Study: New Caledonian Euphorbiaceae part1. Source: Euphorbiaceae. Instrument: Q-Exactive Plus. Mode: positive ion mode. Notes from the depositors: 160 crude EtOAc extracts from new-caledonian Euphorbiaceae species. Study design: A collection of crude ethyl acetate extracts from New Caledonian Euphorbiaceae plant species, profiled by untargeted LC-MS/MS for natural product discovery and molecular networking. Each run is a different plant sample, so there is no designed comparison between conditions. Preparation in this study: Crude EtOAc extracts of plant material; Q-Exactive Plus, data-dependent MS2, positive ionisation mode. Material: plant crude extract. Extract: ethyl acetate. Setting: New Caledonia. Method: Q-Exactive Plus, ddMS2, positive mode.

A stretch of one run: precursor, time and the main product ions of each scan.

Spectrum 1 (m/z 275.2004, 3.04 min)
275.200 1000; 133.101 812; 147.117 764; 105.070 676; 119.086 654; 81.070 421; 91.055 367; 107.086 284; 95.086 283; 145.101 265;
93.070 256; 67.055 231; 161.132 216; 69.070 200; 159.117 198; 121.101 195; 131.085 186; 79.055 179; 55.055 169; 257.190 157;
83.086 139; 135.117 126

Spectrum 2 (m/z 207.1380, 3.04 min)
189.127 1000; 123.081 489; 207.138 429; 163.112 285; 151.075 265; 149.096 145; 161.132 142; 121.065 138; 133.065 135; 95.086 124;
171.117 119; 119.086 117; 107.086 111; 147.117 111; 137.096 95; 69.034 93; 105.070 91; 121.101 86; 190.131 85; 83.050 78;
147.080 78; 109.065 71

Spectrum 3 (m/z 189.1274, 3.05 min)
189.127 1000; 174.104 195; 119.086 186; 171.117 143; 161.096 142; 147.080 132; 105.070 119; 161.132 103; 133.101 92; 143.085 88;
147.117 87; 174.068 87; 145.101 67; 156.093 62; 133.065 59; 129.070 55; 131.086 47; 160.088 47; 81.070 32; 157.064 29;
119.049 28; 135.081 28

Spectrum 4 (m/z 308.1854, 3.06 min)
154.050 1000; 81.070 408; 308.186 345; 290.175 342; 95.086 329; 109.101 291; 168.065 222; 137.132 207; 123.117 181; 107.086 180;
69.070 174; 93.070 167; 182.081 151; 67.055 133; 121.101 126; 135.117 111; 119.086 101; 244.133 96; 133.101 94; 109.065 93;
83.086 91; 216.102 91

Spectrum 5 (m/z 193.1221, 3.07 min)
133.101 1000; 147.116 223; 105.070 196; 193.122 179; 91.054 142; 119.085 117; 131.085 86; 175.111 79; 133.065 79; 135.117 69;
107.086 69; 175.148 60; 151.111 59; 134.104 57; 81.070 55; 109.101 55; 93.070 55; 95.086 52; 175.075 50; 161.059 48;
123.080 48; 121.101 44

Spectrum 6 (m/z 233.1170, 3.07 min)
189.091 1000; 137.060 666; 215.107 588; 107.049 333; 191.107 323; 233.117 314; 133.065 294; 81.070 272; 105.070 268; 119.086 253;
177.091 228; 173.132 212; 145.101 211; 131.086 207; 187.148 200; 109.065 199; 159.117 189; 163.075 157; 91.055 155; 133.101 147;
93.070 136; 187.112 132

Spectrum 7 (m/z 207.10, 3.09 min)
189.091 1000; 161.096 361; 207.101 186; 189.126 104; 190.094 73; 123.080 47; 105.070 46; 107.086 34; 147.116 32; 149.096 32;
119.085 31; 151.075 30; 162.099 26; 161.132 24; 119.049 24; 95.086 23; 165.127 22; 174.067 22; 69.070 22

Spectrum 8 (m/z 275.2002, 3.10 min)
275.200 1000; 133.101 741; 147.117 719; 105.070 646; 119.086 635; 91.055 336; 161.132 272; 81.070 236; 93.070 234; 95.086 229;
107.086 227; 145.101 223; 131.086 198; 159.117 198; 67.055 178; 69.070 153; 79.055 144; 55.055 138; 121.101 137; 83.086 114;
257.191 113; 173.132 108

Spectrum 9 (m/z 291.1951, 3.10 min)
81.070 1000; 291.196 941; 95.086 807; 69.071 785; 135.081 754; 149.096 646; 109.101 607; 119.086 581; 107.086 562; 93.070 557;
121.101 482; 145.101 424; 107.050 389; 67.055 374; 105.070 363; 123.117 356; 83.086 355; 147.081 352; 131.086 351; 109.065 339;
55.055 334; 79.055 333

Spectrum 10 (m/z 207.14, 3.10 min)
189.091 1000; 161.096 353; 190.094 83; 105.070 27; 162.099 27; 174.067 20

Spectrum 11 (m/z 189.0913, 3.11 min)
161.096 1000; 189.091 515; 105.070 387; 146.073 339; 174.068 268; 131.086 174; 91.055 160; 133.101 108; 129.070 79; 147.081 75;
119.086 73; 162.100 61; 121.065 60; 171.117 59; 147.117 54; 143.086 51; 119.049 48; 133.065 46; 107.050 45; 128.062 39;
159.081 34; 161.132 34

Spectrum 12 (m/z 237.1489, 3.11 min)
237.149 1000; 121.101 113; 133.101 108; 159.117 92; 107.086 75; 179.143 69; 81.070 65; 99.045 64; 191.143 60; 95.086 57;
173.133 56; 135.117 53; 149.096 53; 149.133 50; 135.081 49; 109.102 49; 93.070 46; 85.065 45; 219.138 45; 161.133 39;
71.050 39; 177.127 39

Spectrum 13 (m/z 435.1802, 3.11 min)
229.084 1000; 114.092 108; 230.088 65

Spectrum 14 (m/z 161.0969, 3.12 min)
161.097 1000; 105.071 505; 119.086 303; 133.102 226; 146.073 144; 91.055 125; 133.066 97; 131.086 52; 81.071 44; 121.065 43;
145.066 40; 79.055 38; 143.086 38; 129.070 33; 113.965 33; 93.071 33; 115.055 32; 117.071 27; 69.071 26; 119.958 26;
106.074 22; 55.055 20

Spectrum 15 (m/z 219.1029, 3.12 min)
201.092 1000; 173.097 897; 189.092 172; 159.118 163; 145.102 150; 219.102 130; 131.086 127; 201.165 112; 119.086 97; 133.102 92;
173.133 90; 159.081 89; 161.133 88; 174.068 87; 121.102 87; 202.095 86; 95.086 82; 107.086 76; 105.071 76; 174.100 66;
135.117 61; 81.071 54

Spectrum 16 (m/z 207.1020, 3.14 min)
189.091 1000; 161.096 374; 207.102 181; 190.094 70; 123.081 51; 95.086 48; 105.070 31; 162.100 27; 174.068 24

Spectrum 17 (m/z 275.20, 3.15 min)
275.200 1000; 133.101 964; 119.086 864; 105.070 835; 147.117 790; 81.070 541; 91.055 489; 93.070 391; 107.086 378; 95.086 371;
145.101 368; 159.117 333; 67.055 317; 131.086 290; 79.055 277; 121.101 257; 69.070 238; 55.055 227; 161.133 214; 109.101 210;
135.117 207; 135.080 202

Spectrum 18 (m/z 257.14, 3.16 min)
105.034 1000; 117.070 372; 91.055 286; 106.037 144; 134.096 83; 118.073 71; 92.058 39; 238.122 39; 122.060 32

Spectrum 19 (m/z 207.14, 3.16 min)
189.091 1000; 161.096 376; 95.086 85; 190.095 85; 123.081 78; 207.137 49; 105.070 46; 119.086 45; 161.133 44; 107.086 43;
149.096 38; 147.117 29; 121.101 26; 133.101 25; 162.100 23; 165.128 21; 147.081 20

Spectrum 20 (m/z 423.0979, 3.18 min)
269.981 1000; 295.062 732; 377.319 582; 95.086 544; 339.052 502; 340.059 467; 273.004 423; 114.091 363; 296.069 330; 135.117 316;
107.085 291; 121.101 290; 109.101 286; 119.086 279; 326.044 273; 189.163 270; 187.147 263; 303.017 263; 163.148 258; 311.056 255;
239.179 251; 149.132 247

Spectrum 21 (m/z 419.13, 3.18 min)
238.999 1000; 337.072 786; 319.062 712; 295.061 508; 373.094 489; 309.077 350; 114.091 266; 355.082 259; 63.901 251; 277.051 173;
267.031 157; 367.047 148; 335.057 141; 291.066 126; 181.050 126; 320.061 125; 257.010 122; 211.003 119; 269.010 119; 254.994 116;
275.071 110; 167.070 105

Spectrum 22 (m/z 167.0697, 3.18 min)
167.070 1000; 125.060 758; 149.060 375; 139.075 176; 93.070 161; 121.065 126; 97.065 85; 107.086 75; 121.101 67; 84.081 59;
111.081 56; 157.011 55; 79.055 42; 81.070 33; 105.070 30; 149.096 28; 67.055 28; 83.013 26; 91.055 24; 107.049 23;
95.050 23; 134.920 23

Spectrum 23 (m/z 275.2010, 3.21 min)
275.200 1000; 133.101 963; 119.086 827; 105.070 791; 147.117 702; 81.070 700; 93.070 440; 91.055 435; 95.086 423; 67.055 404;
107.086 390; 145.101 353; 79.055 325; 131.085 301; 107.049 301; 159.117 276; 69.070 271; 121.101 269; 55.055 235; 149.096 221;
109.065 215; 135.117 210

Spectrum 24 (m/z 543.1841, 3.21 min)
543.184 1000; 114.091 225; 209.165 37; 135.044 29; 174.056 27; 96.081 27; 228.160 26; 137.060 25; 536.073 22; 381.259 20;
159.117 20; 363.250 19; 69.070 19; 323.982 19; 203.055 18; 292.072 18; 95.085 18; 211.068 16; 121.064 14

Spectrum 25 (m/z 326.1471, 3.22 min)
135.044 1000; 133.065 943; 163.075 767; 137.060 757; 131.049 595; 161.060 469; 149.060 193; 151.075 176; 145.065 161; 121.065 152;
134.068 141; 136.047 131; 164.079 129; 103.055 111; 135.080 111; 105.070 107; 138.063 99; 132.052 97; 162.063 94; 263.107 83;
235.112 71; 107.049 57

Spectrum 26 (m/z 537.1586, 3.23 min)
227.053 1000; 537.159 737; 415.122 602; 333.095 567; 109.029 469; 127.039 297; 85.029 158; 355.100 132; 97.029 130; 114.091 124;
211.057 124; 145.050 101; 69.034 97; 99.045 95; 477.139 89; 151.037 84; 105.034 80; 519.295 61; 369.117 60; 83.050 59;
169.048 33; 416.124 32

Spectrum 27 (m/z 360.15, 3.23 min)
137.060 1000; 131.049 128; 138.063 123; 163.075 54; 291.101 37; 263.106 32

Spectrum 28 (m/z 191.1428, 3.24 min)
191.143 1000; 107.086 896; 121.101 708; 109.101 668; 173.132 547; 131.085 493; 133.101 426; 71.050 354; 147.117 320; 105.070 282;
149.132 261; 135.080 236; 145.101 187; 123.080 179; 85.065 159; 97.065 144; 67.055 141; 119.086 140; 93.070 138; 95.086 136;
81.070 109; 69.070 102

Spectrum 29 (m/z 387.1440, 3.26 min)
137.060 1000; 181.049 305; 191.070 205; 151.039 133; 167.070 124; 131.049 58; 173.059 53; 114.091 48; 163.075 46; 138.063 38;
143.049 29; 205.085 27; 357.132 26; 175.076 25; 103.055 20

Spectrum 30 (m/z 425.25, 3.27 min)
425.245 1000; 268.108 744; 114.091 376; 336.170 361; 322.155 279; 340.165 207; 69.070 130; 107.086 108; 147.116 85; 338.145 82;
95.085 77; 365.263 72; 93.070 69; 133.100 65; 81.070 63; 352.161 60; 119.085 57; 109.101 56; 159.115 56; 228.157 54;
157.100 54; 334.152 52

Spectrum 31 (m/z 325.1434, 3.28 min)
135.044 1000; 133.065 968; 163.075 926; 137.060 866; 131.049 661; 161.060 517; 151.075 260; 149.060 250; 81.070 181; 95.086 176;
93.070 168; 121.065 156; 105.070 154; 145.065 132; 69.070 130; 109.101 124; 107.086 117; 135.080 112; 123.117 102; 111.081 99;
103.055 96; 263.106 88

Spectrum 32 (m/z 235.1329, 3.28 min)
189.127 1000; 175.112 865; 83.050 742; 107.086 729; 147.117 699; 119.086 651; 235.133 615; 161.132 513; 175.075 493; 93.070 492;
133.101 471; 105.070 465; 109.065 427; 217.122 424; 147.080 408; 81.070 374; 171.117 372; 121.101 337; 151.075 298; 161.060 297;
136.089 291; 161.096 291

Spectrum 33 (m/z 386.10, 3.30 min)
231.960 1000; 245.976 140; 386.096 135; 294.012 131; 259.992 108; 200.942 102; 137.060 88; 322.044 78; 368.086 74; 109.101 69;
215.032 65; 308.028 55; 137.133 50; 135.117 37; 219.961 36; 181.049 34; 337.067 34; 274.007 33; 281.005 32; 95.086 30;
201.950 29; 213.950 29

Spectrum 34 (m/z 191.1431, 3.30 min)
135.081 1000; 191.143 986; 107.086 623; 121.101 525; 173.133 524; 109.102 428; 131.086 382; 133.101 318; 147.117 253; 105.070 211;
71.050 189; 95.086 188; 149.133 180; 145.101 175; 135.117 157; 93.070 145; 149.096 142; 123.081 139; 119.086 126; 81.070 124;
95.050 117; 85.065 106

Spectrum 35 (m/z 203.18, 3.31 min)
203.179 1000; 147.117 776; 133.101 504; 105.070 467; 95.086 467; 119.086 409; 109.101 406; 161.132 335; 81.070 274; 107.086 241;
121.101 213; 69.070 147; 93.070 132; 175.148 116; 123.117 114; 84.960 113; 91.055 96; 145.101 94; 159.117 83; 135.116 73;
143.086 71; 67.055 64

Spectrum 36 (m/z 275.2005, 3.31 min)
133.101 1000; 105.070 832; 275.200 821; 119.086 711; 147.117 696; 81.070 471; 91.055 438; 107.086 408; 93.070 366; 145.101 348;
95.086 339; 67.055 285; 131.085 260; 79.055 255; 55.055 230; 159.117 220; 69.070 216; 121.101 213; 161.132 194; 109.101 186;
149.096 179; 83.086 173

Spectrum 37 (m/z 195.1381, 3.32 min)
81.070 1000; 135.117 715; 93.070 626; 95.086 446; 107.086 424; 67.055 422; 133.101 420; 195.138 336; 149.132 299; 159.117 298;
177.127 258; 91.055 243; 121.101 242; 118.925 232; 79.055 225; 90.948 195; 135.081 161; 136.935 153; 81.034 151; 69.070 149;
137.096 145; 83.050 141

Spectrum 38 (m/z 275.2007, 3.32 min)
275.200 1000; 133.101 952; 105.070 712; 119.086 684; 147.117 681; 91.055 429; 81.070 425; 107.086 386; 95.086 343; 145.101 323;
93.070 323; 131.085 266; 67.055 256; 55.055 255; 159.117 248; 79.055 227; 69.070 221; 109.101 209; 161.132 195; 121.101 187;
149.096 162; 83.086 151

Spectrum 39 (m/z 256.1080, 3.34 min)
256.108 1000; 185.071 689; 157.076 349; 183.092 290; 185.107 199; 239.081 172; 130.065 131; 228.113 105; 211.087 105; 238.098 76;
158.084 68; 195.092 68; 99.056 56; 169.076 52; 186.074 41; 168.081 41; 159.091 28; 145.101 23; 223.074 22; 139.050 19;
155.060 19; 184.095 19

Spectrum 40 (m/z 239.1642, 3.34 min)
109.101 1000; 125.096 808; 137.096 478; 193.159 470; 83.050 432; 135.117 334; 165.091 325; 221.153 302; 69.070 285; 95.086 275;
69.034 262; 133.101 259; 175.148 256; 179.107 222; 97.065 221; 107.086 212; 81.070 208; 123.081 200; 121.101 183; 83.086 174;
203.143 163; 109.065 155

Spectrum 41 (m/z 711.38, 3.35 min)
267.068 1000; 347.131 514; 245.047 394; 285.078 305; 365.141 199; 268.071 108; 348.134 91; 257.083 87; 307.099 76; 227.036 56;
271.062 50; 259.063 50; 287.073 47; 266.059 44; 229.052 41; 329.119 35; 255.068 34; 366.145 33; 295.063 32; 286.081 31;
289.088 30; 246.050 28

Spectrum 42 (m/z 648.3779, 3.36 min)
648.376 1000; 589.393 209; 256.108 44; 114.092 28; 65.001 21; 590.398 19; 380.252 16; 457.316 15; 257.112 13; 493.336 12;
105.034 12; 311.092 11; 69.070 11; 404.196 11; 131.049 11; 268.108 5

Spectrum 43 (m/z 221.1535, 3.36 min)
125.096 1000; 161.132 974; 119.086 780; 221.154 759; 107.086 743; 133.101 666; 93.070 629; 81.070 583; 95.086 522; 121.101 463;
151.075 463; 175.148 450; 109.101 420; 147.117 399; 69.070 389; 105.070 388; 85.065 382; 203.143 346; 165.091 323; 149.096 285;
203.179 265; 135.117 264

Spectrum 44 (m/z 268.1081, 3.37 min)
268.108 1000; 169.076 873; 197.071 708; 170.084 524; 240.113 447; 213.066 385; 185.071 355; 225.066 172; 245.047 170; 195.092 161;
215.082 154; 212.118 149; 154.065 134; 187.087 129; 223.087 129; 81.071 114; 197.107 75; 171.091 71; 67.055 68; 64.000 67;
182.060 65; 107.086 63

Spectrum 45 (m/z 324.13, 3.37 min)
256.108 1000; 69.071 656; 268.108 562; 185.071 266; 255.100 246; 157.076 103; 254.094 83; 240.113 78; 239.081 74; 197.071 73;
185.107 67; 183.091 63; 257.111 61; 169.076 60; 228.114 57; 238.098 52; 130.065 49; 197.120 49; 156.068 46; 195.092 44;
256.073 41; 211.087 41

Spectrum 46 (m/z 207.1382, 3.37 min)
147.117 1000; 207.138 917; 189.128 704; 119.086 641; 107.086 559; 105.070 524; 189.091 509; 95.086 441; 81.070 369; 121.101 359;
123.081 345; 133.101 345; 149.096 324; 93.070 307; 69.071 304; 161.096 303; 109.029 299; 161.132 297; 109.065 276; 165.127 270;
151.076 267; 145.101 246

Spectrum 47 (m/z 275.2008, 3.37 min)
133.101 1000; 105.070 904; 119.086 891; 275.200 850; 147.117 768; 81.070 510; 91.055 475; 93.070 444; 107.086 426; 95.086 391;
145.101 339; 67.055 337; 121.101 308; 69.070 274; 159.117 269; 131.086 269; 79.055 260; 55.055 239; 134.104 229; 161.132 214;
149.096 209; 109.101 202

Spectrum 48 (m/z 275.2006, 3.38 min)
133.101 1000; 275.200 894; 119.086 720; 105.070 696; 147.117 672; 81.070 399; 91.055 392; 95.086 333; 93.070 332; 107.086 314;
145.101 294; 67.055 269; 69.070 266; 131.086 254; 159.117 246; 121.101 243; 79.055 239; 161.132 184; 55.055 180; 83.086 166;
109.101 165; 149.096 158

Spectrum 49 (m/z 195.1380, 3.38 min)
195.138 1000; 81.070 379; 93.070 292; 135.117 268; 67.055 235; 81.034 193; 95.086 183; 133.101 157; 107.086 155; 69.070 153;
79.055 142; 91.055 119; 159.117 105; 149.132 95; 131.085 94; 118.925 94; 121.065 90; 111.117 84; 177.127 83; 83.086 81;
83.049 81; 121.101 79

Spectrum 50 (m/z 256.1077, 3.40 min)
256.108 1000; 157.076 808; 185.071 762; 183.092 293; 185.107 202; 211.050 174; 239.082 160; 130.065 146; 145.101 139; 211.086 105;
228.113 93; 159.117 86; 195.092 81; 158.084 75; 105.034 67; 81.070 66; 131.085 66; 238.097 65; 117.070 64; 167.060 60;
183.056 56; 185.131 55

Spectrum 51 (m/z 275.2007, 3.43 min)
133.101 1000; 105.070 930; 119.086 887; 147.117 834; 275.200 826; 91.055 517; 81.070 513; 95.086 419; 93.070 413; 107.086 392;
67.055 381; 145.101 332; 121.101 291; 159.117 279; 161.132 273; 69.070 271; 131.086 268; 79.055 258; 55.055 249; 173.132 186;
83.086 184; 149.096 172

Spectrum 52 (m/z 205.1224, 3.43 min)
145.101 1000; 147.080 709; 163.112 569; 119.086 323; 121.101 226; 205.122 199; 105.070 198; 159.117 146; 187.112 138; 81.070 112;
131.086 100; 93.070 95; 107.086 88; 117.070 84; 121.065 82; 146.105 81; 109.065 70; 135.117 67; 91.055 67; 95.086 60;
145.065 54; 135.081 53

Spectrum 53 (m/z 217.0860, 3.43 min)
187.075 1000; 157.065 569; 217.086 532; 129.070 465; 131.086 380; 199.075 352; 141.070 272; 159.080 249; 157.011 210; 199.148 204;
169.065 197; 119.086 136; 157.101 118; 133.101 117; 105.070 114; 161.096 113; 117.070 104; 173.059 104; 143.085 100; 171.117 92;
159.117 83; 81.070 83

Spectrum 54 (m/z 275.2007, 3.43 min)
133.101 1000; 275.200 973; 105.070 844; 147.117 812; 119.086 799; 91.055 496; 81.070 457; 93.070 380; 95.086 339; 107.086 333;
131.086 304; 159.117 304; 145.101 285; 67.055 279; 69.070 267; 55.055 236; 79.055 230; 121.101 226; 161.133 219; 83.086 186;
173.132 168; 109.101 167

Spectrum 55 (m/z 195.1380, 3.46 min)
81.070 1000; 93.070 770; 81.034 729; 135.117 676; 67.055 608; 95.086 511; 133.101 474; 107.086 451; 118.925 446; 79.055 424;
195.138 414; 90.948 358; 91.055 341; 121.065 331; 159.117 296; 149.132 290; 83.050 279; 177.127 250; 131.085 250; 136.935 241;
97.065 204; 117.070 198

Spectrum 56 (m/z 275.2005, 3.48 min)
133.101 1000; 105.070 911; 119.086 862; 147.117 816; 275.200 783; 91.055 535; 81.070 534; 93.070 449; 95.086 415; 107.086 375;
67.055 335; 145.101 312; 69.070 286; 131.085 284; 159.117 269; 79.055 264; 121.101 240; 55.055 233; 161.132 197; 109.101 169;
83.086 166; 149.096 164

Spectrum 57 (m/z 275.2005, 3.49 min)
133.101 1000; 147.117 879; 275.200 863; 105.070 792; 119.086 749; 91.055 461; 81.070 454; 95.086 389; 93.070 387; 145.101 328;
107.086 302; 67.055 291; 69.070 282; 121.101 269; 159.117 267; 79.055 258; 131.085 253; 161.132 216; 55.055 202; 149.096 181;
83.086 172; 109.101 166

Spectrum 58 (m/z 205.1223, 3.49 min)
205.122 1000; 159.117 230; 145.101 216; 121.065 147; 135.044 139; 163.112 136; 107.086 134; 177.127 132; 131.085 132; 95.086 129;
93.070 128; 187.112 126; 105.070 119; 147.081 116; 119.085 114; 117.070 98; 163.075 94; 81.070 94; 109.065 82; 121.101 81;
145.065 78; 159.080 72

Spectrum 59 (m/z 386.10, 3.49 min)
231.960 1000; 386.096 157; 294.012 131; 259.991 108; 245.975 107; 200.942 89; 109.101 71; 219.960 62; 322.043 59; 105.034 56;
368.085 54; 95.086 51; 228.972 45; 135.117 41; 137.132 38; 107.085 34; 232.963 34; 201.950 32; 137.059 32; 167.070 32;
81.070 31; 284.027 27

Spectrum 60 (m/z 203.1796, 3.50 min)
203.179 1000; 147.117 717; 95.086 565; 109.101 381; 107.086 340; 81.070 334; 119.086 325; 133.101 322; 105.070 306; 161.132 259;
121.101 192; 93.070 139; 175.148 127; 84.960 104; 123.117 97; 69.070 90; 67.055 58; 55.055 50; 148.120 46; 145.101 46;
135.117 46; 91.055 43

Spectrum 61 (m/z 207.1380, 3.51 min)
109.065 1000; 111.081 784; 207.138 562; 189.127 503; 147.117 491; 151.075 472; 149.096 348; 123.080 324; 165.127 316; 107.086 286;
97.065 284; 119.086 276; 171.117 275; 161.132 256; 121.101 243; 133.101 206; 85.065 197; 161.096 191; 85.029 186; 95.049 175;
95.086 160; 174.104 159

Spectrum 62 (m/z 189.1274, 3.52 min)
189.127 1000; 171.117 305; 119.086 221; 174.104 210; 147.117 203; 133.101 196; 156.093 125; 161.132 123; 147.080 122; 105.070 103;
69.034 95; 161.096 80; 143.085 74; 95.086 69; 145.101 67; 93.070 49; 107.086 46; 81.070 46; 131.085 41; 121.101 37;
83.049 32; 159.080 29

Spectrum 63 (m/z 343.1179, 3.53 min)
123.044 1000; 135.044 215; 161.059 159; 131.049 159; 175.075 73; 221.081 61; 203.070 54; 249.091 51; 261.090 40; 231.081 39;
137.060 38; 265.085 38; 277.085 34; 289.085 33; 311.127 32; 124.047 31; 149.060 28; 119.085 26; 114.091 26; 81.070 26;
297.112 26; 173.059 26
